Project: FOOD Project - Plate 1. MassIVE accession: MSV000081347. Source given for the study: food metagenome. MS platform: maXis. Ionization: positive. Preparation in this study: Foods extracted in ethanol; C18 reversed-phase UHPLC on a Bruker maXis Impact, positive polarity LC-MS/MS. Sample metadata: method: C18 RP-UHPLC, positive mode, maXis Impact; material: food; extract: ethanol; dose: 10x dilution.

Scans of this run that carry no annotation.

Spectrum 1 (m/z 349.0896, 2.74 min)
| m/z | rel. int. |
|---|---|
| 147.0436 | 6 |
| 163.0390 | 7 |
| 187.0376 | 7 |
| 211.0277 | 5 |
| 255.0213 | 7 |
| 273.0287 | 39 |
| 274.0313 | 5 |
| 349.0891 | 100 |

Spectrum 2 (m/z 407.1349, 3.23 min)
| m/z | rel. int. |
|---|---|
| 133.1048 | 8 |
| 140.0675 | 9 |
| 193.1209 | 11 |
| 199.0738 | 10 |
| 245.0812 | 100 |
| 246.0883 | 11 |
| 255.0510 | 11 |
| 297.0579 | 9 |
| 405.1738 | 8 |
| 407.1356 | 74 |

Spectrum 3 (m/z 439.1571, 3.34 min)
| m/z | rel. int. |
|---|---|
| 86.0981 | 4 |
| 175.1183 | 3 |
| 271.1741 | 4 |
| 307.1173 | 7 |
| 437.1442 | 12 |
| 437.2298 | 6 |
| 439.1568 | 100 |

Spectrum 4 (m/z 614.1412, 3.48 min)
| m/z | rel. int. |
|---|---|
| 287.0551 | 100 |
| 288.0583 | 18 |
| 309.0365 | 5 |
| 331.1013 | 7 |
| 343.0099 | 4 |
| 361.0227 | 14 |
| 379.0355 | 16 |
| 380.0332 | 3 |
| 449.1078 | 14 |
| 487.0599 | 3 |

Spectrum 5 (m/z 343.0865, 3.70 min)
| m/z | rel. int. |
|---|---|
| 98.9710 | 8 |
| 116.9866 | 8 |
| 124.9916 | 8 |
| 177.0553 | 10 |
| 219.0148 | 13 |
| 237.0268 | 10 |
| 286.0480 | 29 |
| 287.0530 | 11 |
| 301.0707 | 100 |
| 302.0749 | 17 |

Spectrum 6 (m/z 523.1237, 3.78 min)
| m/z | rel. int. |
|---|---|
| 135.0458 | 10 |
| 139.0405 | 5 |
| 145.0295 | 10 |
| 163.0394 | 100 |
| 164.0427 | 15 |
| 181.0484 | 4 |
| 283.0606 | 5 |
| 295.0607 | 7 |
| 323.0586 | 3 |
| 361.0943 | 6 |

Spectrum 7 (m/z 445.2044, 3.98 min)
| m/z | rel. int. |
|---|---|
| 189.0081 | 2 |
| 207.0194 | 2 |
| 237.0297 | 3 |
| 287.0567 | 4 |
| 313.1653 | 3 |
| 333.0796 | 30 |
| 334.0823 | 4 |
| 335.0927 | 4 |
| 347.1401 | 9 |
| 445.2049 | 100 |

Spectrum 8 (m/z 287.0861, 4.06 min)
| m/z | rel. int. |
|---|---|
| 91.0547 | 9 |
| 119.0495 | 39 |
| 147.0443 | 100 |
| 148.0476 | 9 |
| 205.0543 | 8 |
| 211.0636 | 14 |
| 223.0639 | 24 |
| 241.0744 | 27 |
| 265.0742 | 13 |
| 283.0847 | 22 |

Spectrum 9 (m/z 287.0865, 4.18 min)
| m/z | rel. int. |
|---|---|
| 91.0549 | 8 |
| 119.0490 | 47 |
| 147.0439 | 100 |
| 148.0484 | 9 |
| 193.0550 | 10 |
| 211.0627 | 17 |
| 223.0645 | 28 |
| 241.0729 | 29 |
| 265.0743 | 14 |
| 283.0861 | 22 |

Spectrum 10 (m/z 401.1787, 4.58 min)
| m/z | rel. int. |
|---|---|
| 163.0395 | 12 |
| 227.0190 | 8 |
| 271.0418 | 10 |
| 315.1721 | 11 |
| 349.1536 | 5 |
| 357.1913 | 25 |
| 401.1787 | 100 |

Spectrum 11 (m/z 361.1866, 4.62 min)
| m/z | rel. int. |
|---|---|
| 213.0410 | 7 |
| 256.0735 | 17 |
| 300.0619 | 5 |
| 303.0484 | 4 |
| 328.0574 | 81 |
| 329.0616 | 13 |
| 331.0446 | 100 |
| 332.0482 | 18 |
| 346.0683 | 57 |
| 347.0715 | 10 |

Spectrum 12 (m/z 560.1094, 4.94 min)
| m/z | rel. int. |
|---|---|
| 156.0133 | 7 |
| 313.0315 | 6 |
| 331.0455 | 23 |
| 346.0684 | 17 |
| 361.0919 | 100 |
| 362.0979 | 23 |
| 377.0118 | 5 |
| 435.0635 | 25 |
| 453.0700 | 39 |
| 454.0703 | 7 |
